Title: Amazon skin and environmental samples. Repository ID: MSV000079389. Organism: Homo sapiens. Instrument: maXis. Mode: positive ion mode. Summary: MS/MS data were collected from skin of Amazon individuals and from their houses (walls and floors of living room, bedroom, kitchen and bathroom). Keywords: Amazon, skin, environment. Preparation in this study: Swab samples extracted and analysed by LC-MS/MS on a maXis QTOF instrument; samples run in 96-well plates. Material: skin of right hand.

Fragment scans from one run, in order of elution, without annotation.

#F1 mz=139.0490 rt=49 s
95.0611 (469)
98.0341 (480)
98.9574 (254)
121.0402 (339)
121.9725 (288)
126.9650 (446)
139.0513 (999)

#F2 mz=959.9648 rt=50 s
183.0963 (239)
200.1008 (286)
364.9508 (213)
367.1950 (265)
404.0890 (245)
437.1142 (317)
507.5077 (375)
552.9074 (281)
692.0969 (219)
692.8555 (385)
699.4330 (270)
760.3528 (219)
904.0045 (229)
959.9630 (999)

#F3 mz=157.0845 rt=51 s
93.0695 (179)
102.0907 (193)
111.0678 (196)
111.0814 (169)
114.0946 (193)
116.0694 (231)
116.9750 (324)
121.0215 (220)
128.1436 (220)
134.0385 (186)
139.0828 (265)
139.9836 (190)
140.0001 (200)
157.0837 (999)

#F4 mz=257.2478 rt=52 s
85.1004 (128)
89.0603 (233)
101.0848 (147)
125.1013 (149)
139.1170 (145)
157.0794 (135)
163.1516 (124)
192.1113 (128)
195.1931 (152)
203.1041 (150)
211.0135 (198)
214.9942 (120)
241.1484 (122)
257.2502 (999)

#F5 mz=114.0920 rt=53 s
97.0642 (18)
103.5218 (113)
114.0931 (999)

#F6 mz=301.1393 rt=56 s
107.0877 (325)
137.0589 (297)
157.0470 (265)
157.0818 (288)
164.0416 (283)
172.0715 (283)
183.0694 (274)
209.0227 (297)
217.0219 (390)
241.1854 (283)
261.0563 (256)
285.2782 (251)
299.1603 (506)
301.1384 (999)

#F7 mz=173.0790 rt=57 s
87.0427 (368)
114.0949 (357)
130.1203 (357)
131.9302 (368)
132.0057 (725)
133.0621 (340)
137.0978 (441)
145.0982 (324)
153.0689 (385)
154.9816 (380)
155.1097 (363)
156.1340 (318)
170.0532 (424)
173.0776 (999)

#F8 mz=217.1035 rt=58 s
87.0835 (202)
101.1008 (206)
123.0838 (218)
125.0946 (193)
144.0774 (212)
149.0157 (218)
160.0533 (199)
175.0783 (186)
184.1091 (222)
186.0266 (193)
191.0244 (202)
193.0051 (238)
201.1596 (228)
217.1055 (999)

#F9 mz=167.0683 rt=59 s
82.0277 (315)
84.9606 (441)
107.9328 (239)
120.0822 (487)
125.0368 (269)
125.0907 (290)
125.9871 (646)
126.9581 (277)
140.9992 (281)
144.9641 (239)
155.0478 (231)
155.9874 (231)
159.0388 (319)
167.0673 (999)

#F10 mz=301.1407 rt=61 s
95.0476 (571)
133.1010 (630)
143.1079 (512)
168.1408 (479)
175.1045 (546)
240.2415 (588)
244.0124 (479)
245.0756 (571)
256.0257 (562)
259.2518 (537)
271.1094 (504)
273.0605 (504)
299.1891 (512)
301.1376 (999)

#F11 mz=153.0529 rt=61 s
84.0457 (250)
91.0343 (373)
97.9908 (262)
107.0856 (176)
111.0866 (180)
113.0628 (266)
121.0193 (246)
122.0186 (139)
126.0257 (217)
128.9866 (266)
135.0461 (217)
135.0762 (246)
142.0776 (229)
153.0546 (999)

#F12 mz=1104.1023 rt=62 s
181.0499 (253)
181.0829 (535)
183.0992 (999)
184.1022 (278)
185.0787 (193)
200.0417 (222)
241.1360 (204)
368.9111 (229)
627.0602 (190)
720.4721 (250)
763.9969 (211)
871.4398 (193)
943.9912 (278)
944.9711 (197)

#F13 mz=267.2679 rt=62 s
86.0975 (999)
109.1008 (810)
112.9930 (891)
138.9774 (850)
141.1692 (999)
169.1270 (945)
177.0461 (877)
186.1106 (824)
187.0393 (972)
193.0382 (904)
197.1142 (958)
209.1190 (837)
226.0462 (810)
249.1005 (824)

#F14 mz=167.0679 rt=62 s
84.9582 (768)
99.0069 (462)
103.0632 (504)
107.0877 (504)
109.1050 (636)
120.0807 (999)
121.0827 (487)
125.9885 (570)
127.0275 (603)
134.0707 (462)
144.9661 (487)
149.9466 (537)
149.9674 (702)
153.0197 (561)

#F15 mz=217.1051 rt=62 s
84.0421 (339)
85.0676 (325)
97.0681 (297)
97.9928 (349)
99.0465 (270)
129.0589 (260)
141.0912 (441)
144.0827 (311)
156.0768 (283)
174.9906 (288)
177.0593 (316)
178.1216 (321)
184.1037 (316)
217.1053 (999)

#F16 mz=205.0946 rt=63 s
112.1220 (254)
119.9544 (216)
142.0302 (334)
144.0822 (247)
144.1013 (243)
145.0950 (247)
147.0637 (254)
150.0586 (224)
161.0685 (308)
163.9397 (391)
168.9538 (277)
174.0198 (220)
188.0725 (999)
194.0864 (270)

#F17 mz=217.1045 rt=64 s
76.0393 (211)
85.0291 (208)
111.0447 (218)
117.0567 (231)
129.0521 (231)
129.0973 (218)
130.1271 (260)
139.0091 (234)
155.1097 (234)
167.0110 (247)
174.9731 (218)
175.0730 (260)
200.1345 (228)
217.1041 (999)

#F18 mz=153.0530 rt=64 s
93.0311 (513)
105.0362 (385)
107.0828 (586)
108.9597 (412)
111.0070 (568)
111.0426 (568)
125.0568 (422)
135.0438 (367)
135.1062 (440)
136.0738 (458)
142.0492 (568)
153.0545 (999)

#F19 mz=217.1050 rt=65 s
83.0518 (421)
124.0806 (301)
141.0928 (278)
144.0854 (356)
145.0815 (296)
163.0831 (375)
164.9876 (264)
181.0201 (291)
181.0886 (278)
183.0640 (370)
199.1009 (379)
199.9546 (365)
201.1088 (268)
217.1053 (999)

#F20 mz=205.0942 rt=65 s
131.9728 (249)
141.1290 (180)
143.1603 (168)
146.0631 (628)
147.0589 (210)
169.9709 (188)
170.0590 (237)
170.0876 (253)
170.1213 (203)
181.0602 (234)
186.9523 (168)
188.0703 (999)
188.0957 (421)
189.0895 (210)

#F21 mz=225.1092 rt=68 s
120.0808 (232)
130.0886 (275)
162.0920 (248)
167.0697 (240)
183.1152 (302)
184.9896 (228)
185.0112 (236)
189.0950 (290)
197.0195 (228)
207.1399 (275)
216.0654 (236)
216.1063 (345)
223.0524 (228)
225.1099 (999)

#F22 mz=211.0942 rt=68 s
90.9775 (224)
109.0677 (301)
121.0282 (224)
121.0916 (201)
125.9886 (251)
139.0442 (247)
157.1044 (224)
175.1125 (231)
175.1573 (297)
187.9650 (293)
192.0480 (312)
192.9946 (204)
198.1400 (324)
211.0961 (999)

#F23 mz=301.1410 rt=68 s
104.0768 (425)
143.1056 (425)
157.0869 (999)
165.0234 (425)
181.9870 (447)
197.0083 (447)
201.0103 (567)
210.0357 (470)
215.0118 (477)
229.1474 (619)
240.0815 (522)
274.1327 (537)
285.2737 (455)
301.1442 (522)

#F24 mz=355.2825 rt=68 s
93.0714 (197)
97.0662 (232)
130.0886 (186)
145.0959 (190)
170.9781 (194)
183.0992 (550)
239.0968 (194)
264.9583 (283)
277.0303 (201)
308.0710 (197)
314.3239 (267)
327.0685 (325)
332.2155 (213)
355.2813 (999)

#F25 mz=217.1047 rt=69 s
75.0664 (335)
95.0864 (269)
101.0568 (314)
130.0863 (355)
146.0192 (304)
159.0973 (279)
166.9982 (340)
176.0766 (284)
183.1339 (294)
186.9251 (294)
199.1458 (284)
199.9799 (370)
200.1289 (274)
217.1045 (999)

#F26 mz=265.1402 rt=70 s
81.0726 (722)
101.0608 (564)
109.1029 (653)
111.0803 (673)
111.1159 (495)
151.0025 (475)
152.0670 (594)
169.0210 (524)
179.0808 (594)
183.0129 (564)
195.0181 (851)
226.0157 (682)
231.1741 (504)
265.1388 (999)

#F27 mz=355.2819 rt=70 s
170.0564 (291)
183.0992 (309)
185.0463 (250)
195.0588 (198)
195.1058 (253)
198.0756 (187)
209.0776 (215)
217.0746 (194)
255.1232 (201)
298.0451 (205)
298.1653 (212)
331.2341 (309)
333.0166 (184)
355.2825 (999)

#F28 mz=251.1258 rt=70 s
106.9931 (167)
129.1041 (159)
139.0491 (117)
167.0753 (135)
167.1010 (130)
185.0923 (175)
186.1350 (125)
196.9970 (159)
209.0370 (170)
211.0625 (154)
220.1374 (183)
223.0256 (135)
230.0329 (162)
251.1251 (999)

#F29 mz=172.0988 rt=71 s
81.0673 (393)
95.0844 (352)
100.9909 (323)
109.0646 (341)
125.0946 (341)
130.0069 (416)
132.0116 (439)
139.0373 (341)
141.0511 (393)
153.0910 (583)
155.0612 (381)
155.1074 (999)
162.0666 (404)
172.0990 (560)

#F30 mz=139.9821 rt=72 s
79.0237 (192)
97.0661 (215)
97.9692 (169)
98.9575 (163)
99.0821 (186)
111.0845 (151)
116.9658 (309)
118.0435 (192)
121.0377 (215)
121.9696 (149)
123.0793 (201)
127.0500 (207)
129.0293 (189)
139.9809 (999)

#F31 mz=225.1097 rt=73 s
81.0709 (219)
121.1112 (246)
142.0990 (246)
145.1006 (216)
158.0826 (257)
181.0853 (213)
184.0066 (216)
184.1118 (253)
184.9517 (230)
185.0788 (219)
195.0820 (223)
204.0903 (236)
207.1082 (223)
225.1136 (999)

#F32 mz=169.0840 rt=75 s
82.9449 (766)
96.0250 (588)
107.0568 (999)
109.0614 (455)
124.9901 (466)
129.9797 (599)
134.0201 (666)
137.0612 (610)
141.0558 (366)
151.0367 (721)
151.0758 (655)
153.0566 (666)
157.0619 (844)
169.0858 (711)

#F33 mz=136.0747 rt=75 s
94.0656 (394)
96.0464 (380)
99.9448 (265)
107.0877 (258)
117.0890 (415)
124.0451 (109)
125.0479 (408)
136.0723 (999)

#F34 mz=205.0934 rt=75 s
141.0936 (216)
143.1151 (329)
144.0799 (397)
146.0628 (545)
159.0932 (307)
161.0584 (278)
163.1186 (238)
169.0805 (318)
176.0371 (261)
185.0869 (346)
188.0708 (999)
188.1230 (267)
189.0695 (261)
202.0318 (250)

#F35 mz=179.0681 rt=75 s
109.0406 (699)
123.0816 (824)
124.0495 (512)
142.0942 (999)
142.9986 (699)
143.0675 (500)
143.1079 (737)
143.9868 (599)
157.9926 (674)
160.9751 (587)
161.0584 (550)
162.0034 (512)
162.0818 (999)
176.0133 (524)

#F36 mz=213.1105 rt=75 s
99.0109 (646)
104.0585 (767)
111.0489 (633)
113.0649 (999)
125.0737 (901)
125.9834 (670)
137.0519 (658)
143.9991 (560)
155.0701 (682)
169.1192 (572)
173.0639 (706)
195.0743 (609)
195.1292 (987)
196.1302 (572)

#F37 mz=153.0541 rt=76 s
93.0349 (179)
97.0680 (193)
99.0425 (116)
105.0403 (204)
106.9905 (137)
107.0650 (162)
109.1028 (176)
111.0802 (197)
130.9788 (84)
153.0518 (999)

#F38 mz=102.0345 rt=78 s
79.0185 (504)
87.5423 (433)
87.5776 (51)
88.0239 (953)
90.4718 (143)
90.5276 (357)
99.5334 (999)
102.0344 (362)

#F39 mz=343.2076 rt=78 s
105.0301 (304)
147.0274 (230)
163.0728 (204)
175.1544 (181)
183.0996 (999)
184.1016 (573)
185.0751 (227)
187.0936 (181)
196.8714 (192)
211.0104 (207)
233.0821 (196)
237.1271 (261)
302.1431 (234)
341.2677 (384)

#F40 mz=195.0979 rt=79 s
83.0499 (632)
109.0281 (693)
109.9579 (744)
119.0416 (826)
125.9520 (724)
133.0826 (928)
141.0203 (724)
149.0967 (714)
162.0488 (652)
165.0845 (999)
166.9852 (846)
169.1036 (642)
172.9926 (683)
174.0485 (632)

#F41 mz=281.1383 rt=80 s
121.0280 (451)
149.0244 (422)
149.0641 (488)
175.0860 (422)
181.0173 (451)
186.1051 (422)
223.0983 (718)
229.1321 (488)
229.1622 (414)
239.0842 (422)
245.2342 (422)
265.1472 (459)
267.0915 (429)
281.1402 (999)

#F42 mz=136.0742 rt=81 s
80.9456 (396)
92.0595 (431)
94.0636 (491)
99.0266 (491)
113.0310 (224)
117.0911 (465)
119.0482 (534)
121.0849 (293)
122.0406 (431)
126.0480 (534)
136.0771 (999)

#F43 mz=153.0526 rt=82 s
97.0974 (879)
109.0427 (999)
111.0803 (599)
111.9368 (759)
124.0798 (732)
125.0612 (573)
127.0387 (999)
129.0205 (746)
131.0403 (666)
135.0831 (293)

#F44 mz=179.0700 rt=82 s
92.9678 (597)
100.0422 (895)
101.0608 (869)
132.0070 (661)
138.0685 (753)
139.9789 (908)
142.0942 (584)
143.1008 (700)
148.0538 (999)
150.0074 (649)
159.0689 (636)
162.0894 (856)
171.0898 (843)
179.0700 (818)

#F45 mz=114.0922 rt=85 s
97.0634 (65)
114.0917 (999)

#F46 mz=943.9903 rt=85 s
371.9223 (82)
398.0730 (105)
426.9792 (103)
462.0674 (84)
621.1006 (105)
624.0669 (133)
625.7416 (99)
695.7101 (108)
709.0451 (118)
740.9138 (116)
768.0025 (106)
882.1180 (99)
895.0130 (82)
943.9943 (999)

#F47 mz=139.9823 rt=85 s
82.0259 (335)
95.0844 (218)
97.0660 (284)
97.9574 (314)
98.0932 (249)
98.9585 (294)
116.9664 (279)
118.9745 (213)
121.0368 (512)
121.9725 (294)
139.9843 (999)

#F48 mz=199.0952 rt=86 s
99.0454 (172)
114.1370 (166)
135.9509 (172)
137.0938 (169)
139.0021 (183)
145.9615 (169)
152.0744 (191)
158.9987 (175)
177.0831 (193)
178.1190 (231)
179.0860 (180)
183.1473 (172)
188.0902 (169)
199.0960 (999)

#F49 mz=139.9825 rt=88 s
80.9456 (365)
82.0259 (280)
93.0733 (344)
97.0680 (523)
98.9547 (301)
113.0956 (333)
113.9651 (317)
116.9707 (344)
118.0503 (444)
121.9716 (491)
123.0817 (360)
126.9622 (291)
129.0430 (460)
139.9816 (999)

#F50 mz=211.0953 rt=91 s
126.0391 (424)
130.0861 (453)
133.1010 (503)
144.0106 (410)
149.1176 (367)
151.0586 (417)
153.0934 (374)
154.0518 (359)
162.0058 (374)
165.0882 (424)
166.1104 (388)
175.1019 (410)
193.0851 (489)
211.0941 (999)

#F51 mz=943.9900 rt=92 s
183.1043 (207)
304.8481 (135)
387.0719 (177)
397.0583 (195)
476.0906 (135)
510.9754 (141)
519.8666 (177)
575.8878 (228)
585.1226 (153)
671.8087 (192)
697.9772 (216)
719.8372 (168)
804.6761 (180)
943.9880 (999)

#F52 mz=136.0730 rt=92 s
81.0691 (258)
116.0009 (351)
117.0524 (437)
117.0890 (139)
119.0330 (430)
124.9879 (205)
125.0390 (562)
136.0752 (999)

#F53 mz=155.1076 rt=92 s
91.0514 (362)
95.0902 (439)
98.9741 (517)
99.0465 (999)
109.0614 (215)
109.0997 (379)
112.1093 (448)
113.0142 (138)
113.1017 (646)
155.1089 (990)

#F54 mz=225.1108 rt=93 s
97.9702 (121)
111.0782 (106)
113.0966 (114)
127.0746 (112)
141.9565 (140)
151.0367 (125)
155.0701 (123)
164.0797 (100)
185.9859 (121)
199.0588 (114)
204.0004 (123)
209.1483 (108)
216.1529 (100)
225.1102 (999)

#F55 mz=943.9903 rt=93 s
183.0962 (137)
254.0953 (121)
351.2128 (160)
406.9151 (212)
420.1668 (144)
502.4593 (271)
554.1233 (121)
558.9210 (157)
689.9905 (137)
702.9809 (170)
722.0524 (114)
847.3476 (134)
923.1542 (163)
943.9893 (999)

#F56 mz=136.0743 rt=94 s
110.9714 (353)
124.8901 (227)
136.0764 (999)

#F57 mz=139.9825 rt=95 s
80.9402 (156)
97.0683 (462)
98.9567 (270)
98.9871 (199)
100.0340 (199)
108.0794 (188)
111.9704 (195)
112.0419 (156)
116.9667 (228)
121.9724 (195)
123.0815 (171)
125.9676 (160)
127.0476 (235)
139.9822 (999)

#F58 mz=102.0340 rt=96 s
79.0184 (333)
84.9587 (525)
88.0234 (999)
92.1034 (282)
92.1206 (197)
93.9132 (172)
100.0202 (232)

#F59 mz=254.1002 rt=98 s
86.0624 (491)
103.0732 (458)
125.1012 (458)
139.0496 (516)
179.0966 (583)
193.1956 (516)
195.1259 (450)
212.7989 (558)
223.1413 (533)
227.0515 (583)
235.1101 (999)
237.0996 (516)
237.1485 (782)
241.1606 (558)

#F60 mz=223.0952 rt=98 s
101.0595 (249)
107.0464 (285)
109.0260 (208)
120.0858 (294)
143.0650 (281)
157.9974 (330)
161.0910 (269)
165.0538 (204)
165.1254 (306)
171.1234 (232)
179.0274 (245)
180.0236 (277)
183.0981 (204)
223.0969 (999)

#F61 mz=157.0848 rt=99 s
81.0726 (237)
97.0327 (249)
109.9642 (276)
110.0747 (332)
111.0805 (233)
123.0771 (229)
124.0494 (166)
133.0551 (249)
139.0723 (209)
139.9670 (257)
139.9848 (103)
142.0396 (245)
155.0427 (280)
157.0862 (999)

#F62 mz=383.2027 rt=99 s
183.0954 (765)
185.0461 (263)
187.0228 (268)
188.0683 (258)
215.0843 (268)
223.0959 (536)
223.1530 (307)
224.0975 (268)
225.1074 (999)
226.1058 (263)
254.1331 (258)
270.0415 (273)
296.2012 (283)
351.3355 (317)

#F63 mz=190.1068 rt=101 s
87.0463 (378)
105.9612 (477)
130.0885 (606)
130.1270 (393)
139.9811 (303)
140.0540 (313)
144.0639 (368)
145.0358 (298)
145.1029 (383)
149.9643 (731)
153.1303 (418)
167.9777 (999)
173.1051 (323)
190.1042 (537)

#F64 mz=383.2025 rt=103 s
130.0862 (202)
183.0980 (422)
184.1043 (220)
221.1150 (161)
222.0498 (138)
223.0935 (999)
224.0944 (152)
225.0739 (167)
225.1089 (442)
285.1524 (149)
346.1862 (176)
361.7182 (158)
371.9567 (146)
381.1960 (179)

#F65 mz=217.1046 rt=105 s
125.9833 (238)
138.0474 (359)
141.0876 (480)
141.1360 (277)
144.0827 (277)
155.0700 (229)
155.1071 (238)
170.0848 (272)
176.1134 (290)
176.9322 (260)
183.1042 (242)
184.9353 (251)
199.1012 (242)
217.1050 (999)

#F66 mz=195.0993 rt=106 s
93.0732 (758)
95.0534 (614)
112.9951 (638)
116.9728 (758)
126.9491 (722)
127.0387 (626)
129.9797 (686)
135.1039 (650)
136.0683 (999)
137.0565 (626)
143.9987 (650)
154.9686 (746)
155.0552 (782)
179.1046 (770)

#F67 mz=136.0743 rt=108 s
93.0771 (172)
107.0835 (155)
108.9451 (165)
109.1029 (236)
114.0266 (176)
136.0741 (999)

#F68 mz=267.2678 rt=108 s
81.0708 (546)
83.0844 (521)
85.1039 (956)
86.1030 (512)
95.0869 (999)
99.0445 (572)
111.1189 (649)
125.0641 (589)
141.8691 (598)
171.0897 (615)
186.1176 (529)
191.1480 (521)
249.0251 (512)
267.2703 (871)

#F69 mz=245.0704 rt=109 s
95.0526 (492)
109.0987 (585)
111.0174 (468)
126.0927 (468)
128.0760 (468)
141.0203 (523)
147.0684 (601)
174.0407 (492)
181.0451 (523)
206.0698 (546)
214.9270 (531)
217.0716 (851)
217.1682 (523)
245.0715 (999)

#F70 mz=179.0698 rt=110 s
99.0841 (562)
118.0417 (580)
125.0990 (553)
133.0322 (535)
133.1056 (722)
138.9857 (526)
139.9835 (660)
143.1053 (955)
147.0468 (473)
155.9899 (473)
159.0513 (642)
160.1212 (490)
162.0565 (678)
179.0679 (999)

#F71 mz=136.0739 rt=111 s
94.0654 (614)
107.0857 (614)
109.0406 (522)
125.0368 (504)
133.0529 (678)
136.0739 (999)

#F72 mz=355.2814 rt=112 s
166.9803 (305)
181.0835 (245)
183.0989 (851)
185.0436 (245)
195.0626 (250)
195.0959 (490)
197.0780 (250)
207.1186 (254)
217.0747 (278)
248.0443 (268)
253.0476 (236)
300.8558 (259)
351.1087 (250)
355.2819 (999)

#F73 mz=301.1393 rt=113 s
107.0919 (678)
114.0631 (433)
137.0607 (755)
177.1308 (398)
197.1227 (503)
215.0671 (426)
227.1835 (426)
230.1054 (412)
247.1747 (573)
251.1695 (405)
261.0401 (475)
278.8996 (454)
299.1445 (426)
301.1413 (999)

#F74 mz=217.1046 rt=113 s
84.9595 (232)
97.0681 (232)
99.0426 (201)
141.0971 (283)
153.0837 (205)
158.0813 (279)
162.0844 (236)
173.0875 (260)
176.9262 (256)
183.1037 (319)
193.0162 (197)
197.0725 (212)
215.0380 (212)
217.1041 (999)

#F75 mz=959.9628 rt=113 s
336.0237 (503)
425.9530 (421)
473.2452 (611)
480.8743 (545)
493.1230 (421)
583.9789 (371)
586.9999 (405)
701.1219 (528)
721.9888 (512)
765.7842 (388)
776.1230 (421)
922.8890 (520)
957.9988 (446)
959.9622 (999)

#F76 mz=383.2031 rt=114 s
183.0986 (815)
192.0920 (358)
199.0953 (308)
209.0773 (293)
223.0980 (999)
224.0927 (432)
225.1109 (591)
226.8510 (313)
227.0995 (388)
286.1135 (298)
345.1626 (353)
366.9664 (333)
367.2864 (298)
381.1691 (323)

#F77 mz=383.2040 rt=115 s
123.0772 (269)
157.0893 (269)
183.1000 (999)
193.0823 (235)
223.0582 (361)
223.0953 (239)
224.0986 (407)
225.1101 (575)
241.0711 (239)
285.0988 (243)
307.0735 (277)
323.1825 (256)
331.2209 (294)
335.2040 (256)

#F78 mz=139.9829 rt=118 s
82.0277 (282)
95.0844 (269)
97.0641 (395)
98.9579 (569)
100.0382 (378)
116.9657 (248)
117.0374 (252)
118.0460 (304)
118.9766 (256)
121.9691 (274)
123.0806 (256)
126.9626 (417)
127.0477 (252)
139.9833 (999)

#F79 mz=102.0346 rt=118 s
79.0185 (667)
79.0739 (189)
84.9621 (247)
86.9871 (100)
87.0019 (189)
88.0227 (999)
89.0255 (166)
91.0267 (170)
97.0258 (444)
100.0422 (305)

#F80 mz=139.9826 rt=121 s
82.0273 (175)
97.0650 (345)
97.0798 (181)
98.9560 (161)
99.0801 (476)
99.9607 (97)
111.0426 (131)
116.9651 (211)
117.9662 (203)
121.0259 (150)
121.9730 (465)
122.9670 (181)
123.0817 (175)
139.9820 (999)

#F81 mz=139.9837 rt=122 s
80.9492 (98)
93.0733 (145)
95.0873 (150)
97.0681 (183)
99.0802 (106)
113.9651 (142)
115.0074 (124)
121.9715 (276)
126.0459 (21)
130.0500 (75)
139.9824 (999)

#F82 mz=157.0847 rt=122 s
95.0922 (603)
106.9911 (999)
111.0468 (567)
112.1136 (360)
113.0248 (513)
116.0009 (486)
116.9772 (369)
121.0653 (441)
139.0795 (558)

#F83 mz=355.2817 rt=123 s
102.0546 (280)
124.1138 (218)
183.0985 (229)
195.0710 (299)
199.0954 (268)
224.0125 (206)
226.1061 (206)
275.2562 (218)
279.1254 (280)
281.1385 (210)
313.0527 (194)
330.9593 (222)
334.1278 (249)
355.2808 (999)

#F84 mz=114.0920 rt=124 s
91.0248 (149)
96.0542 (117)
98.0695 (163)
114.0931 (999)

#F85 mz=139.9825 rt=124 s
82.0259 (64)
95.0863 (84)
97.0622 (198)
98.9580 (150)
99.0603 (84)
109.0323 (93)
113.0987 (102)
116.9685 (134)
116.9900 (123)
121.9732 (148)
123.0794 (96)
125.9699 (123)
126.9638 (173)
139.9820 (999)

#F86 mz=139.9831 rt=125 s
82.0259 (148)
93.0718 (174)
95.0853 (148)
97.0622 (136)
111.0803 (148)
116.9672 (376)
117.0438 (52)
117.9640 (188)
121.9699 (220)
122.0560 (119)
139.9819 (999)

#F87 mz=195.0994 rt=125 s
98.9832 (679)
109.9601 (794)
133.0896 (628)
150.9903 (755)
153.0566 (628)
157.0445 (794)
167.9716 (704)
170.9702 (819)
171.0326 (781)
172.9619 (755)
174.0486 (819)
179.0781 (999)
179.1100 (755)
193.0271 (755)

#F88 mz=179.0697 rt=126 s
97.9672 (360)
103.0571 (565)
108.9597 (385)
114.0500 (491)
125.0990 (377)
126.0972 (565)
127.0343 (311)
155.9775 (344)
157.9776 (442)
158.9937 (540)
159.9753 (328)
160.1137 (344)
162.0995 (508)
171.0846 (999)

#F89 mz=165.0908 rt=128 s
107.0527 (999)
107.0856 (529)
109.0302 (823)
118.0331 (720)
121.1090 (588)
123.0838 (735)
124.9546 (617)
137.0961 (264)
143.0413 (838)
147.9643 (646)
148.1118 (940)
151.0636 (808)
161.0231 (764)
165.0926 (764)

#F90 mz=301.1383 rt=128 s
120.9100 (324)
137.0595 (730)
156.0421 (362)
169.0908 (379)
179.0648 (373)
195.0514 (329)
203.1041 (318)
230.1143 (357)
249.0942 (362)
257.0574 (406)
268.0673 (362)
275.0121 (324)
283.1552 (423)
301.1414 (999)

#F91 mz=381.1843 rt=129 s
89.0630 (335)
131.0289 (306)
181.0833 (480)
183.1019 (567)
197.0389 (267)
204.0600 (267)
223.0137 (276)
223.0934 (999)
224.0957 (262)
225.0740 (262)
225.1103 (699)
267.1696 (320)
295.2012 (286)
379.1469 (262)
